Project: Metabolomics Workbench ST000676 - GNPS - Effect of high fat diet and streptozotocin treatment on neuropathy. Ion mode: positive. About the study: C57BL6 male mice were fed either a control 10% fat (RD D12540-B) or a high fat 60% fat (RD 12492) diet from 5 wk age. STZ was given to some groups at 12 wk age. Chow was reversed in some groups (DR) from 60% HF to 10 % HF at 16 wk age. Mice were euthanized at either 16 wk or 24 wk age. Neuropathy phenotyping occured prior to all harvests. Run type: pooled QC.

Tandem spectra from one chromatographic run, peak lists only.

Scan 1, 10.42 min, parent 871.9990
145.0977(11)
147.1169(14)
264.2800(19)
549.4768(27)
551.5068(14)
571.4781(21)
572.4850(21)
573.4730(21)
574.4857(61)
574.5164(21)
575.4924(46)
575.5114(55)
576.4781(28)
576.4997(21)
576.5311(21)
598.4975(93)
599.4982(100)
599.5347(7)
600.5222(46)
601.5146(43)
854.7004(26)
854.7448(47)

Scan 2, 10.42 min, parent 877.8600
575.4995(14)
576.5074(44)
577.5111(92)
578.5178(100)
579.5264(75)
580.5294(55)
601.5206(9)
602.5222(45)
603.5259(97)
604.5291(78)
605.5421(7)
606.5419(6)
842.7593(5)
860.7703(29)

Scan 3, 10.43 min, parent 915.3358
609.8680(6)
610.8734(48)
611.8799(52)
612.8864(33)
613.8903(13)
915.3329(100)

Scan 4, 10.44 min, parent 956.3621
59.0637(3)
74.0980(1)
575.4776(1)
575.5195(2)
610.8748(4)
611.8681(1)
673.5193(1)
956.3589(100)

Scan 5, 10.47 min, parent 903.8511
577.5166(5)
578.5197(9)
579.5248(11)
580.5254(6)
600.5078(11)
601.5117(35)
602.5199(62)
603.5261(89)
604.5318(100)
605.5416(69)
606.5447(59)
607.5582(8)
608.5620(6)
628.5369(6)
629.5405(15)
630.5406(14)
868.7747(7)
886.7869(55)
900.9133(4)

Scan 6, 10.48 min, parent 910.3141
315.2672(2)
577.5054(2)
601.4894(2)
603.5474(2)
605.8497(17)
606.8459(12)
606.8766(2)
607.8445(11)
607.8710(5)
608.8636(16)
609.8500(4)
609.8760(8)
609.8977(2)
610.8725(9)
611.8535(2)
611.8860(6)
612.8767(6)
624.5214(2)
653.5368(2)
905.7513(29)
910.3091(100)

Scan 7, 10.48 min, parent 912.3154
264.2711(1)
287.2416(1)
565.5286(1)
591.5292(7)
591.5659(1)
606.8405(2)
607.8553(16)
608.8570(14)
608.8984(1)
609.8687(15)
610.8763(10)
610.9245(1)
611.5177(1)
611.8522(2)
611.8815(5)
612.8644(1)
612.8890(4)
613.5217(1)
613.5355(1)
613.8939(3)
614.6267(1)
625.5308(2)
894.8624(9)
895.7626(2)
895.7894(1)
909.3939(2)
912.3130(100)

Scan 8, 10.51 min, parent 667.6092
161.1335(5)
162.1363(5)
243.2132(7)
369.3542(33)
370.3559(100)
371.3646(81)
372.3658(55)

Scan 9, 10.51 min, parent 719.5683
351.2292(39)
369.3317(13)
369.3480(100)

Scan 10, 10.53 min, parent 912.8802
264.2678(21)
287.2361(6)
565.5123(17)
589.5309(5)
591.5303(48)
593.5493(7)
599.5135(19)
601.5165(6)
608.8562(8)
609.8683(9)
611.8737(5)
613.5197(15)
614.6259(19)
615.5365(19)
625.5112(10)
625.5347(8)
627.5403(8)
630.6129(7)
632.6349(83)
639.5306(4)
830.7303(11)
894.8622(100)
895.7776(27)

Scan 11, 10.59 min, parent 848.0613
548.4877(21)
549.4716(34)
549.5038(62)
550.4809(45)
550.5059(100)
551.4893(28)
573.4822(7)
574.4877(80)
574.5040(60)
575.4979(92)
576.4889(35)
576.5190(67)
577.5084(32)
577.5211(7)
601.5216(36)
602.5069(22)
602.5571(14)
830.7335(25)

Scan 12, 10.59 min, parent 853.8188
551.5007(14)
552.5073(34)
553.5092(55)
554.5121(38)
577.5193(10)
578.5210(51)
579.5255(100)
580.5295(82)

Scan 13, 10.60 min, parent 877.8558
265.2526(6)
575.5035(21)
576.5069(34)
577.5174(77)
578.5209(100)
579.5337(21)
580.5358(31)
603.5331(62)
604.5371(85)
606.5500(8)
860.7800(18)
875.0046(6)

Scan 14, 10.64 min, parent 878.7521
575.5015(4)
576.5050(16)
577.5157(44)
578.5221(91)
579.5262(100)
580.5383(15)
581.5405(16)
603.5341(18)
604.5381(61)
605.5417(75)
861.7847(7)

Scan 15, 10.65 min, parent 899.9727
339.2868(14)
551.5085(8)
575.5074(8)
576.5134(8)
577.5164(21)
577.5525(12)
578.5207(60)
579.5330(5)
597.4752(7)
599.5024(40)
600.5120(71)
600.6223(9)
601.5160(56)
602.5264(100)
603.5155(9)
603.5599(15)
604.5263(5)
604.5461(7)
605.5549(7)
625.5145(9)
626.5154(10)
626.5481(13)
627.5317(7)
628.5611(6)
882.7643(53)
882.7932(11)
882.8779(9)
896.9352(6)

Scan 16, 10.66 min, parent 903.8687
578.5236(5)
601.5191(34)
602.5225(58)
603.5341(66)
604.5370(100)
605.5505(29)
606.5533(52)
630.5540(9)
886.7958(20)

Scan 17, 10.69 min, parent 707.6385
59.0628(41)
369.3432(5)
384.3674(8)
707.6362(100)

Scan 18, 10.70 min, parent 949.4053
88.1138(2)
301.1382(5)
612.8823(19)
613.8765(3)
613.9087(4)
643.9698(2)
644.9452(42)
645.9286(7)
645.9526(9)
949.3992(100)

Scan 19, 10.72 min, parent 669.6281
369.3511(27)
370.3555(79)
371.3588(100)
372.3598(40)
669.6294(89)

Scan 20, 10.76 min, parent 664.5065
235.2361(5)
369.3600(100)
440.2120(37)
495.2718(5)
496.2603(32)
496.2853(7)
551.3264(18)
552.3274(67)
608.3830(45)
608.4115(72)
647.5422(11)

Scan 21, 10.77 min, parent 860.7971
561.5227(53)
563.5405(100)
575.5096(16)
587.5404(97)
589.5481(9)
601.5225(25)
825.7780(6)
843.7820(30)

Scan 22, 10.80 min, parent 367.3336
88.1131(100)
89.1154(47)
367.3352(15)

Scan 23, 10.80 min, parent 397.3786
149.0275(5)
149.1301(8)
219.2081(12)
315.1931(4)
397.3812(100)

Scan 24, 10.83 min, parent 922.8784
60.0649(1)
74.0990(4)
88.1135(4)
287.2413(1)
575.4750(1)
577.5160(6)
579.5369(1)
580.5226(1)
601.5098(2)
601.5435(1)
605.5554(3)
606.5414(1)
622.5645(1)
623.5372(1)
625.5532(2)
649.5111(3)
862.8054(2)
905.7736(1)
922.8710(100)

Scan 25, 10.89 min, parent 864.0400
563.5401(54)
564.5386(100)
577.5175(13)
577.5339(5)
578.5215(20)
589.5513(41)
590.5598(96)
590.6014(5)
604.5523(5)
846.7965(5)
846.8130(9)

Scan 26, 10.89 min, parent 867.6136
579.5330(81)
580.5366(100)

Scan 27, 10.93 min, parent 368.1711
88.1123(100)
89.1179(56)
90.1209(8)
125.1399(4)
147.1156(10)
161.1272(21)
175.1472(14)
189.1578(12)
205.1995(9)
217.2021(9)
219.2155(16)
231.2157(5)
243.2124(6)
247.2384(9)
257.2220(26)
273.2541(14)
285.2600(6)
323.3220(9)

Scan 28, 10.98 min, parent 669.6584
369.3521(69)
370.3552(100)

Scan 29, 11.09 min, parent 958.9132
575.5026(5)
601.5189(96)
603.5314(9)
657.5820(5)
659.5970(100)
661.6135(92)
685.6106(6)
941.8507(18)

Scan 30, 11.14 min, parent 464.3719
74.0978(36)
88.1128(2)
447.1311(11)
447.2162(14)
464.3694(100)

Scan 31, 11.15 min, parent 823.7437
184.0650(4)
523.4691(44)
524.4509(32)
524.4703(27)
524.5007(11)
541.3950(15)
549.4879(100)
550.4888(61)
550.5170(15)
551.4954(15)
566.5776(11)
567.5440(7)
577.5256(34)
578.5096(68)

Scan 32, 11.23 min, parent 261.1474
98.9716(30)
99.9779(15)
139.9929(23)
141.0051(24)
158.9915(100)
159.0254(38)

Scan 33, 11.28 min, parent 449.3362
59.0635(49)
102.1235(3)
367.2414(8)
449.3402(100)

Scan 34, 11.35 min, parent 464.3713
74.0966(100)
339.3609(12)
404.1041(7)
429.0880(20)
447.5038(45)

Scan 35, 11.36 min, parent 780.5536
184.0702(7)
475.3450(5)
575.5114(3)
597.4771(22)
721.4738(4)
721.5038(6)
744.4610(9)
744.4988(3)
744.6317(5)
745.6147(21)
745.6381(6)
780.5604(100)

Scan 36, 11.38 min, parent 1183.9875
427.3508(2)
429.3759(39)
445.3675(20)
503.4095(3)
601.5159(2)
604.5239(2)
1123.9448(2)
1183.9956(100)

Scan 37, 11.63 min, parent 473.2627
59.0646(14)
88.1155(5)
187.0680(1)
210.9941(1)
301.1351(4)
413.1660(2)
413.2716(18)
414.2682(5)
473.2656(100)

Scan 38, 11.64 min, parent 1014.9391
601.5183(12)
603.5353(1)
629.5334(1)
657.5867(1)
691.6590(1)
713.6538(1)
715.6680(15)
717.6806(13)
741.6670(1)
997.8988(2)
997.9249(2)
1014.9381(100)

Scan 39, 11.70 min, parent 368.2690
88.1127(100)
89.1153(48)
90.1219(7)
302.1405(4)
323.3154(15)
368.2725(84)

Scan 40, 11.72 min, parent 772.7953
88.1147(2)
125.1326(1)
184.0744(21)
209.2234(3)
279.2236(2)
298.2832(4)
389.4077(2)
475.5262(29)
492.5521(7)
652.8202(5)
671.5588(5)
685.0967(5)
710.7160(2)
755.7556(33)
755.7808(23)
772.7914(100)

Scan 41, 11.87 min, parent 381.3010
102.1278(100)
103.1312(37)

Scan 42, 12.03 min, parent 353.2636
74.0978(32)
75.1010(9)
226.9952(2)
248.9775(10)
353.2645(100)

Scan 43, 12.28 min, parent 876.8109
575.5034(2)
576.5066(2)
577.5186(41)
578.5211(2)
579.5286(3)
602.5235(2)
603.5327(25)
859.7766(2)
876.7996(100)

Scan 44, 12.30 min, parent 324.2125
80.9491(2)
86.0977(4)
88.1163(3)
149.0230(47)
174.0981(2)
205.0858(20)
223.1386(4)
238.9380(3)
241.1224(2)
264.0253(3)
279.1601(31)
306.2158(3)
307.1847(3)
307.2073(2)
307.2456(2)
307.2695(4)
324.2169(100)

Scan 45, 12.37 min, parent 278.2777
98.9761(20)
149.0231(100)
158.0119(43)
205.0859(39)
218.0698(6)
